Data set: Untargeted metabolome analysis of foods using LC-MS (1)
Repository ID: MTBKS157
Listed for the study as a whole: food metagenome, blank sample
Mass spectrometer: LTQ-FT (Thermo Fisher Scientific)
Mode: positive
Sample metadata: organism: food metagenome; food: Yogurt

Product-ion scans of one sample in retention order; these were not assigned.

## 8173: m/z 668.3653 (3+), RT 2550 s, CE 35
* [1999.5719,2]
* [1997.4563,6]
* [1996.0533,6]
* [1995.3904,9]
* [1993.8796,2]
* [1991.5763,2]
* [1982.4797,4]
* [1980.7366,12]
* [1976.1139,13]
* [1972.8328,6]
* [1968.9510,15]
* [1968.3118,4]
* [1966.9196,5]
* [1962.7240,2]
* [1959.3762,4]
* [1954.2223,2]
* [1948.8401,2]
* [1926.3075,3]
* [1924.2761,4]
* [1886.6876,2]
* [937.6726,6]
* [936.8621,70]
* [880.2989,81]
* [844.2180,6]
* [806.6983,15]
* [771.2527,5]
* [707.1422,4]
* [653.5970,2]
* [629.4311,2]
* [626.1413,3]
* [624.9196,100]
* [615.5991,3]
* [587.1812,36]
* [577.9665,6]
* [537.8836,5]

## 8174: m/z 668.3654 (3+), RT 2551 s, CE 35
* [1995.4882,8]
* [1994.0377,2]
* [1961.1141,5]
* [1960.0802,11]
* [1955.9672,9]
* [1945.8580,3]
* [1941.2659,4]
* [936.6732,86]
* [880.1035,98]
* [853.0779,2]
* [806.6755,19]
* [787.5173,3]
* [771.0203,6]
* [707.0878,4]
* [653.0364,3]
* [625.8004,3]
* [624.8010,100]
* [615.5202,3]
* [587.0711,32]
* [577.6247,4]
* [538.0391,5]

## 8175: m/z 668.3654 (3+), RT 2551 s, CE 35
* [1997.3899,2]
* [1994.0421,12]
* [1993.0543,3]
* [1987.4066,3]
* [1979.9769,4]
* [1978.8102,2]
* [1954.1149,2]
* [1945.6859,3]
* [1932.8646,5]
* [936.9444,82]
* [880.7508,53]
* [880.0401,34]
* [807.6542,2]
* [806.7576,12]
* [771.1779,4]
* [706.9471,2]
* [656.8510,3]
* [653.2482,2]
* [625.0013,100]
* [587.2787,26]
* [578.2025,3]

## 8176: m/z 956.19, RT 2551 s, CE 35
* [937.6771,30]
* [934.6129,14]
* [933.6805,8]
* [931.6455,29]
* [927.3289,10]
* [922.4816,10]
* [920.3026,12]
* [919.1141,11]
* [918.1112,100]
* [917.1074,11]
* [916.0153,23]
* [915.0944,59]
* [913.5354,43]
* [910.4846,9]
* [906.5638,8]
* [900.3980,8]
* [895.9326,49]
* [894.9008,27]
* [892.8718,9]
* [892.1903,18]
* [888.4405,27]
* [885.1516,14]
* [865.6863,13]
* [818.1861,16]
* [786.5585,8]
* [743.3925,11]
* [727.2811,10]
* [631.6563,12]
* [630.3057,10]
* [622.0104,11]
* [608.6807,12]
* [594.4623,9]
* [535.2334,7]
* [531.3674,9]
* [507.9266,8]
* [467.6835,10]

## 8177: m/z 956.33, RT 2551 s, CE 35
* [943.6534,2]
* [935.3347,4]
* [934.6243,9]
* [933.6353,12]
* [920.3225,3]
* [919.3187,5]
* [918.3544,25]
* [916.6984,6]
* [915.2308,6]
* [909.4660,5]
* [908.5043,5]
* [906.5302,7]
* [903.2386,2]
* [896.8301,7]
* [896.1149,7]
* [895.4251,100]
* [894.2851,2]
* [888.5435,4]
* [866.6348,3]
* [865.5623,5]
* [860.9081,6]
* [850.5322,3]
* [834.7343,3]
* [819.7173,2]
* [816.5803,2]
* [764.3928,4]
* [630.5509,16]
* [608.8355,3]
* [580.8000,5]
* [531.4411,4]
* [472.5314,2]
* [467.3316,2]

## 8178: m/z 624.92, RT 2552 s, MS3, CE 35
* [615.5991,94]
* [613.0460,5]
* [609.7401,56]
* [601.0447,21]
* [597.6638,13]
* [591.8782,100]
* [590.8105,4]
* [587.2990,17]
* [586.0778,36]
* [582.4211,11]
* [575.8527,21]
* [570.5144,15]
* [568.3791,46]
* [559.1280,16]
* [557.9077,18]
* [553.3356,6]
* [552.5237,8]
* [549.1901,15]
* [543.9813,23]
* [538.3425,17]
* [527.6766,6]
* [513.6982,13]
* [509.8998,23]
* [502.3799,8]
* [497.8062,4]
* [492.2333,5]
* [488.5789,6]
* [482.8216,4]
* [453.5281,13]
* [452.5456,10]
* [413.9246,11]
* [339.5331,8]
* [321.7621,6]
* [299.3900,18]
* [271.0637,4]
* [261.0276,11]

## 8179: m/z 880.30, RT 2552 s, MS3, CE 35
* [871.0759,12]
* [866.1784,12]
* [862.5866,8]
* [861.9025,2]
* [858.2364,5]
* [857.4874,6]
* [855.4000,4]
* [849.1082,3]
* [848.2729,100]
* [844.7250,2]
* [839.5592,13]
* [834.5547,4]
* [831.0540,9]
* [830.3634,13]
* [816.3962,3]
* [814.6334,4]
* [813.4985,4]
* [789.7433,3]
* [780.4622,2]
* [775.4087,2]
* [772.1194,3]
* [766.9158,3]
* [765.7250,2]
* [757.5953,7]
* [751.2070,2]
* [750.2234,24]
* [743.0115,2]
* [742.2358,3]
* [739.4138,2]
* [717.9778,2]
* [717.1992,2]
* [706.8593,4]
* [700.4451,3]
* [641.6118,3]
* [629.5025,2]
* [628.5544,2]

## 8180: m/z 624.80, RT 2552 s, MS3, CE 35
* [619.8273,10]
* [615.6122,100]
* [609.8275,20]
* [603.8810,16]
* [600.9910,33]
* [597.9964,3]
* [591.9641,23]
* [586.8421,11]
* [585.7726,18]
* [583.0036,2]
* [581.9754,12]
* [577.7463,13]
* [576.8732,15]
* [573.0416,3]
* [570.4565,13]
* [568.1846,5]
* [562.0993,9]
* [559.4973,18]
* [557.7973,2]
* [553.6624,7]
* [549.5270,5]
* [538.0742,7]
* [509.0166,4]
* [497.4565,3]
* [495.3942,8]
* [491.9420,5]
* [486.5190,9]
* [460.2939,4]
* [457.1998,4]
* [412.3818,3]
* [382.5026,3]
* [339.3667,5]
* [327.1108,7]
* [299.2693,9]
* [261.0300,8]
* [232.9583,7]

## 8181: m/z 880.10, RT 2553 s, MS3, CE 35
* [871.6270,9]
* [871.0211,18]
* [866.3623,13]
* [863.7322,4]
* [862.8277,7]
* [862.0313,4]
* [857.7912,9]
* [856.9379,4]
* [855.6055,6]
* [849.6292,5]
* [848.7479,30]
* [848.0522,100]
* [847.2582,5]
* [839.3776,30]
* [834.0693,9]
* [831.4174,4]
* [830.5552,9]
* [826.6706,6]
* [825.3472,4]
* [815.7979,9]
* [813.0109,4]
* [806.6099,5]
* [795.1269,9]
* [780.9536,8]
* [766.3323,8]
* [757.6973,7]
* [750.0270,14]
* [741.8973,6]
* [740.8400,12]
* [731.0355,6]
* [718.0134,12]
* [709.1388,5]
* [699.3705,5]
* [644.5004,3]
* [517.6320,6]
* [486.4379,4]

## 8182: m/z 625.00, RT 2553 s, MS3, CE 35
* [615.6716,93]
* [614.2050,5]
* [613.3405,18]
* [609.8293,100]
* [604.1971,23]
* [601.4361,5]
* [600.8086,12]
* [596.4627,13]
* [592.7214,8]
* [591.8816,74]
* [587.7905,6]
* [587.1472,28]
* [585.6730,5]
* [577.9736,4]
* [573.3482,6]
* [570.8714,12]
* [568.4243,30]
* [559.5973,5]
* [538.2458,13]
* [529.3704,9]
* [527.4650,9]
* [510.9412,6]
* [509.8293,5]
* [500.0837,5]
* [495.4819,5]
* [484.9686,6]
* [477.0656,6]
* [471.9376,17]
* [453.0946,11]
* [422.2957,9]
* [414.0756,8]
* [299.6091,10]
* [281.4308,7]
* [261.1809,23]
* [232.9330,7]
* [197.2164,5]

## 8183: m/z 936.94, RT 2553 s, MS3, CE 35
* [923.6320,6]
* [922.6854,23]
* [920.0073,4]
* [919.1501,21]
* [914.6408,4]
* [913.8782,5]
* [907.4079,3]
* [905.2585,83]
* [904.6144,100]
* [903.0180,5]
* [896.5726,8]
* [895.9089,10]
* [888.1606,7]
* [887.2227,21]
* [880.7587,6]
* [878.8397,8]
* [873.4117,5]
* [863.4208,5]
* [855.6674,6]
* [854.8052,14]
* [837.4554,3]
* [827.6823,10]
* [824.0790,5]
* [822.9050,10]
* [807.3535,7]
* [806.6157,22]
* [776.3010,3]
* [774.5303,16]
* [769.6235,4]
* [758.0306,10]
* [757.0710,14]
* [731.2131,4]
* [717.3228,7]
* [700.8246,3]
* [577.1403,3]
* [497.1931,4]

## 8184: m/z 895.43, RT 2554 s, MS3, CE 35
* [882.5784,100]
* [865.2752,72]
* [860.8210,68]
* [848.4477,36]
* [819.4279,73]
* [756.0624,15]
* [726.7253,15]
* [711.4822,11]
* [703.1158,21]
* [464.5026,10]

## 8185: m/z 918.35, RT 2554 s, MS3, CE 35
* [895.3422,100]
* [517.3091,6]
* [461.9863,16]

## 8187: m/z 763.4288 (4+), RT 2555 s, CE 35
* [1999.1658,5]
* [1998.2346,6]
* [1988.5494,8]
* [1985.7604,6]
* [1984.5525,5]
* [1983.3245,12]
* [1977.3319,3]
* [1969.4679,5]
* [1967.5844,3]
* [1966.0870,3]
* [1965.3967,4]
* [1961.4039,3]
* [1952.7592,7]
* [1934.1539,5]
* [984.7527,4]
* [974.0588,14]
* [936.3289,51]
* [917.5556,2]
* [896.6719,13]
* [892.0276,7]
* [887.2886,18]
* [885.2070,2]
* [884.1396,5]
* [863.6390,8]
* [850.8884,27]
* [820.8969,5]
* [750.8980,9]
* [737.1454,4]
* [736.4916,2]
* [731.5252,6]
* [730.6910,100]
* [702.4052,25]
* [665.7131,10]
* [658.2974,3]
* [638.3620,3]
* [630.6138,5]

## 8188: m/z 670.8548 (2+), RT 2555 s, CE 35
* [1140.4783,3]
* [1042.6797,6]
* [1041.5430,23]
* [879.5940,13]
* [878.5197,100]
* [861.6984,2]
* [781.4911,3]
* [708.6000,4]
* [707.3299,20]
* [634.4586,33]
* [604.9399,2]
* [570.8455,6]
* [521.9174,3]
* [521.3085,24]
* [463.1911,15]
* [439.7850,7]
* [435.2684,7]
* [418.1741,3]
* [300.1372,8]
* [255.0832,3]

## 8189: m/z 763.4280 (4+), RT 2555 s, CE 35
* [1997.0629,4]
* [1995.1433,2]
* [1993.8304,5]
* [1993.0602,6]
* [1986.0250,2]
* [1982.7327,5]
* [1981.4515,4]
* [1975.5360,3]
* [1971.9607,3]
* [1968.3152,8]
* [1965.7496,4]
* [1961.7426,5]
* [1960.4396,4]
* [1959.3250,11]
* [1955.1262,19]
* [1952.0736,6]
* [1944.9640,9]
* [1937.3092,2]
* [1930.5735,4]
* [1923.2831,2]
* [974.2508,14]
* [937.6420,2]
* [936.4974,61]
* [887.4905,22]
* [863.7075,4]
* [851.0341,4]
* [820.9962,4]
* [751.0923,6]
* [732.5646,2]
* [731.6990,3]
* [730.8254,100]
* [702.5589,30]
* [665.8283,8]

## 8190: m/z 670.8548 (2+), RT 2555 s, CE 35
* [1042.5856,11]
* [1041.5654,16]
* [880.6221,2]
* [879.5203,40]
* [878.5457,100]
* [861.4979,3]
* [782.5152,2]
* [781.5439,4]
* [708.4835,5]
* [707.3979,19]
* [689.4842,3]
* [635.4888,9]
* [634.4790,30]
* [604.9933,2]
* [571.0229,13]
* [560.3986,2]
* [521.5550,37]
* [464.2399,2]
* [463.2035,16]
* [439.8325,3]
* [435.2324,9]
* [418.1399,5]
* [300.0859,11]
* [255.1204,5]

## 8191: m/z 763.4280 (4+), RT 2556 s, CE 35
* [1999.7462,2]
* [1999.1024,2]
* [1990.7455,16]
* [1985.1985,6]
* [1984.5343,9]
* [1970.2649,2]
* [1966.5087,2]
* [1922.2258,4]
* [974.2377,9]
* [937.4866,2]
* [936.5713,54]
* [887.5599,19]
* [863.6890,5]
* [821.0187,4]
* [751.0148,6]
* [732.0123,5]
* [730.8973,100]
* [702.6249,25]
* [666.0638,7]

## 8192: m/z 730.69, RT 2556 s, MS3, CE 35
* [705.9176,14]
* [704.4996,7]
* [702.3013,100]
* [696.4651,2]
* [695.3771,11]
* [667.8636,3]
* [665.7023,70]
* [648.5244,2]
* [647.8268,52]

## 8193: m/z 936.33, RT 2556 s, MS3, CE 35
* [924.2849,42]
* [919.1832,42]
* [915.8200,30]
* [914.0480,23]
* [910.9483,55]
* [909.6951,29]
* [903.4976,21]
* [898.6961,77]
* [897.5560,50]
* [893.2480,37]
* [886.5909,33]
* [879.8069,39]
* [876.6279,20]
* [875.5928,100]
* [872.1037,29]
* [871.1627,76]
* [867.0283,38]
* [866.1399,23]
* [863.9428,51]
* [861.6371,56]
* [855.3616,34]
* [853.1159,20]
* [840.6609,64]
* [839.5999,39]
* [834.4705,27]
* [833.4308,34]
* [830.6536,56]
* [816.9796,31]
* [812.1735,27]
* [768.9890,23]
* [757.4954,24]
* [706.5654,69]
* [643.1064,29]
* [625.5175,22]
* [530.1699,24]
* [303.5511,21]

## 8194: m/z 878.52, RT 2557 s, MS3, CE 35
* [861.4955,33]
* [860.4764,6]
* [781.5152,3]
* [764.3953,3]
* [746.5112,24]
* [728.5229,2]
* [634.4829,100]
* [617.4654,15]
* [616.7866,4]
* [609.4413,3]
* [502.3969,9]
* [484.4733,4]
* [480.3652,2]

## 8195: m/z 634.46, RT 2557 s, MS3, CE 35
* [617.5829,88]
* [616.7296,17]
* [599.3986,5]
* [537.4396,2]
* [520.4555,14]
* [519.4954,4]
* [502.4765,100]
* [484.3527,3]
* [480.3383,24]
* [463.3495,6]
* [365.1650,5]
* [348.2029,3]
* [347.1769,3]
* [337.2322,4]
* [270.1093,12]
* [252.1972,3]

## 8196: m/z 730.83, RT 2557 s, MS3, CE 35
* [717.6325,2]
* [705.9271,6]
* [703.6301,2]
* [702.4389,100]
* [695.4077,4]
* [666.3942,2]
* [665.7346,70]
* [648.1310,14]
* [616.0142,6]
* [611.4496,3]
* [433.6277,2]

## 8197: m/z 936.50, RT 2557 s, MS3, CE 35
* [924.5452,100]
* [918.5456,87]
* [914.0547,23]
* [912.8332,55]
* [910.9831,63]
* [909.4119,42]
* [905.6569,25]
* [903.8796,44]
* [898.6375,41]
* [897.4814,31]
* [892.4309,25]
* [889.4601,27]
* [888.5024,33]
* [887.1815,40]
* [881.7056,23]
* [881.0048,38]
* [876.7951,25]
* [875.6486,25]
* [872.2061,28]
* [871.3194,20]
* [865.3938,53]
* [864.7594,56]
* [861.5605,27]
* [858.2054,58]
* [849.8164,25]
* [839.8313,67]
* [838.4510,21]
* [804.4156,21]
* [800.2619,46]
* [791.1865,20]
* [758.5954,25]
* [678.8118,24]
* [643.4456,25]
* [557.5137,21]
* [524.3970,21]
* [501.7373,22]

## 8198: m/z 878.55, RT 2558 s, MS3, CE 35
* [861.5590,32]
* [860.5599,7]
* [764.3962,3]
* [746.5397,17]
* [634.4901,100]
* [617.5080,15]
* [616.4562,3]
* [609.6271,3]
* [502.3859,12]

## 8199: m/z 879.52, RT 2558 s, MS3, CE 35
* [862.7254,22]
* [862.0633,31]
* [860.9887,2]
* [782.6664,2]
* [764.2019,3]
* [747.3069,33]
* [701.4678,3]
* [646.3278,3]
* [635.5182,100]
* [634.4064,67]
* [618.4341,11]
* [617.4879,13]
* [616.3716,2]
* [610.6286,4]
* [609.3539,4]
* [519.8691,3]
* [503.3955,6]
* [502.3949,5]
* [480.3289,3]
* [475.5318,2]
* [394.4625,5]
* [365.5701,5]
* [270.1859,2]

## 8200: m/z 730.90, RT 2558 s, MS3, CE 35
* [706.0949,2]
* [703.3646,3]
* [702.5724,100]
* [689.7567,5]
* [680.2080,2]
* [665.8262,47]
* [648.9884,3]
* [647.8473,19]
* [643.7083,4]
* [616.4289,2]

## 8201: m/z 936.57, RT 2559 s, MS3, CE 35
* [924.6870,84]
* [921.5114,48]
* [915.0742,29]
* [912.8732,28]
* [911.6812,23]
* [907.4424,23]
* [903.5025,100]
* [899.7861,29]
* [898.9809,22]
* [898.0227,50]
* [894.9689,39]
* [893.9100,94]
* [887.8353,39]
* [875.8596,83]
* [871.4722,49]
* [866.2667,44]
* [865.3921,67]
* [864.4339,48]
* [862.8431,27]
* [860.4263,51]
* [849.6147,41]
* [844.0325,50]
* [840.5853,28]
* [839.5087,51]
* [837.9299,22]
* [805.0973,30]
* [804.2383,35]
* [791.2141,25]
* [739.4864,26]
* [722.9139,26]
* [713.9238,31]
* [706.6410,20]
* [682.0857,47]
* [649.9008,37]
* [644.6642,21]
* [643.5107,30]

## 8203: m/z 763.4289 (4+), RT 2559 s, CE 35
* [1993.0953,2]
* [1988.1960,5]
* [1986.9529,4]
* [1985.8582,3]
* [1972.7693,2]
* [1968.5105,2]
* [1966.2059,2]
* [1964.6910,4]
* [1959.6102,2]
* [1953.7684,2]
* [1942.7863,3]
* [1932.0792,3]
* [1900.4459,4]
* [1881.0861,2]
* [1863.8627,3]
* [1846.5436,4]
* [974.0193,12]
* [936.3721,44]
* [896.5052,5]
* [892.0441,3]
* [887.2923,18]
* [863.5481,3]
* [851.7819,2]
* [851.0417,6]
* [821.1364,6]
* [750.9200,8]
* [732.0066,2]
* [730.7614,100]
* [702.4073,33]
* [665.7769,9]

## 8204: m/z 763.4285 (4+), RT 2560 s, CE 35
* [1996.1556,2]
* [1995.2106,3]
* [1994.4586,4]
* [1977.4481,3]
* [1975.1571,2]
* [1958.9276,3]
* [1957.6189,2]
* [1951.4968,10]
* [1949.5919,4]
* [1938.8035,5]
* [1912.5813,4]
* [1884.5853,3]
* [974.5551,6]
* [973.9109,6]
* [936.4857,57]
* [887.4973,23]
* [863.7764,5]
* [821.0297,4]
* [751.0026,4]
* [731.8950,3]
* [730.8350,100]
* [702.5357,31]
* [695.5731,3]
* [665.7662,11]

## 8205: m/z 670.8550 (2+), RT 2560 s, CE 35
* [1140.6067,3]
* [1042.6770,6]
* [1041.5928,24]
* [879.6013,16]
* [878.5363,100]
* [781.4509,3]
* [708.4409,4]
* [707.3555,20]
* [689.4904,3]
* [635.5123,3]
* [634.4434,31]
* [570.8456,8]
* [560.3513,2]
* [522.0117,3]
* [521.3021,24]
* [463.2858,14]
* [439.7634,3]
* [435.2139,7]
* [300.1787,10]
* [255.2143,4]
* [201.0777,2]

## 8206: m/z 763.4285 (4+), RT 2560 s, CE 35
* [1999.6814,9]
* [1998.8386,48]
* [1997.5756,10]
* [1995.6390,9]
* [1994.4680,17]
* [1992.2970,15]
* [1989.9376,11]
* [1976.8666,28]
* [1971.2893,9]
* [1970.2562,11]
* [1968.0231,23]
* [1963.3380,38]
* [1962.4740,13]
* [1957.8645,28]
* [1956.6277,19]
* [1955.5011,10]
* [1954.4093,14]
* [1899.1036,28]
* [1824.2196,19]
* [974.0463,11]
* [936.2734,37]
* [916.3940,12]
* [896.9432,13]
* [896.2027,68]
* [891.8073,28]
* [887.2311,9]
* [883.6882,13]
* [851.3133,25]
* [850.6501,86]
* [737.2250,18]
* [730.6833,100]
* [712.9761,14]
* [702.4665,23]
* [638.3633,18]
* [631.4109,9]
* [630.4608,12]

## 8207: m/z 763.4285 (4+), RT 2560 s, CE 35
* [1995.4276,2]
* [1984.6171,3]
* [1983.1809,4]
* [1975.9940,11]
* [1946.4314,2]
* [1943.4640,3]
* [1897.1105,4]
* [974.4155,16]
* [936.5811,51]
* [887.6538,18]
* [863.7072,7]
* [821.1182,4]
* [750.9617,5]
* [732.6526,2]
* [731.9167,3]
* [730.9123,100]
* [702.6440,32]
* [665.9227,7]

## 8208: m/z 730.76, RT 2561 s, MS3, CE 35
* [704.4117,2]
* [703.3758,7]
* [702.4376,100]
* [666.4159,4]
* [665.7339,81]
* [661.3019,3]
* [647.9499,35]
* [579.3828,2]

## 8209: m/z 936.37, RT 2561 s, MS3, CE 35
* [924.3957,35]
* [921.4708,23]
* [918.7429,31]
* [911.1480,30]
* [903.6306,94]
* [898.7185,100]
* [892.3681,40]
* [889.8275,27]
* [888.7087,48]
* [885.3005,20]
* [876.6082,18]
* [875.7621,94]
* [870.7232,22]
* [866.0362,80]
* [860.5932,41]
* [849.7536,24]
* [848.0841,18]
* [839.7134,54]
* [838.4365,23]
* [833.6590,39]
* [817.0507,27]
* [814.9072,48]
* [778.7435,24]
* [774.6611,20]
* [757.4332,43]
* [755.9014,31]
* [742.1772,36]
* [705.9774,21]
* [674.6448,27]
* [673.4233,40]
* [657.4249,33]
* [643.5709,60]
* [641.4703,21]
* [596.9197,28]
* [580.5717,22]
* [578.9944,24]

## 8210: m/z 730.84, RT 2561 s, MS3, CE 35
* [711.8895,2]
* [705.9096,3]
* [705.2248,5]
* [702.5945,100]
* [699.2256,6]
* [695.4928,7]
* [673.9131,3]
* [667.1531,5]
* [665.7971,100]
* [654.4953,3]
* [648.7052,2]
* [647.8832,7]
* [643.3856,5]
* [620.2143,3]
* [608.8023,2]
* [584.4445,3]

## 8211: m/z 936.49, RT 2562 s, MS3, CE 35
* [924.4399,43]
* [922.2911,18]
* [918.7051,39]
* [916.4138,24]
* [915.6766,23]
* [912.7709,47]
* [911.5394,30]
* [910.9083,47]
* [910.0261,73]
* [903.4389,72]
* [898.9340,55]
* [897.8235,50]
* [894.1876,26]
* [893.1180,44]
* [891.6938,32]
* [889.0049,100]
* [871.2919,37]
* [866.0141,18]
* [864.6852,51]
* [864.0477,32]
* [861.5300,39]
* [853.8130,48]
* [840.6850,18]
* [839.8081,37]
* [838.2587,32]
* [833.7325,26]
* [827.7234,20]
* [790.4430,31]
* [758.4771,17]
* [755.9356,31]
* [706.5261,70]
* [693.7297,27]
* [649.6374,19]
* [643.6433,28]
* [614.0008,30]
* [585.3547,18]

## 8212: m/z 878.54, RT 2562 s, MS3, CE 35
* [861.5507,32]
* [860.4167,8]
* [781.5435,3]
* [746.5428,21]
* [634.4312,100]
* [617.4304,15]
* [616.5636,3]
* [609.3324,4]
* [520.5141,3]
* [502.4088,11]
* [480.3633,3]

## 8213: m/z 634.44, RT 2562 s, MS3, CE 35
* [617.3143,76]
* [599.5418,3]
* [589.6953,3]
* [571.7196,2]
* [520.3950,8]
* [502.4396,100]
* [484.3397,7]
* [480.3484,15]
* [474.3199,3]
* [463.3299,3]
* [365.5558,4]
* [337.1969,4]
* [270.1545,7]
* [253.2081,2]
* [252.3651,3]

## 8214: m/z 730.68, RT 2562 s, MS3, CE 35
* [702.3840,100]
* [684.6263,8]
* [667.8352,15]
* [665.6978,5]
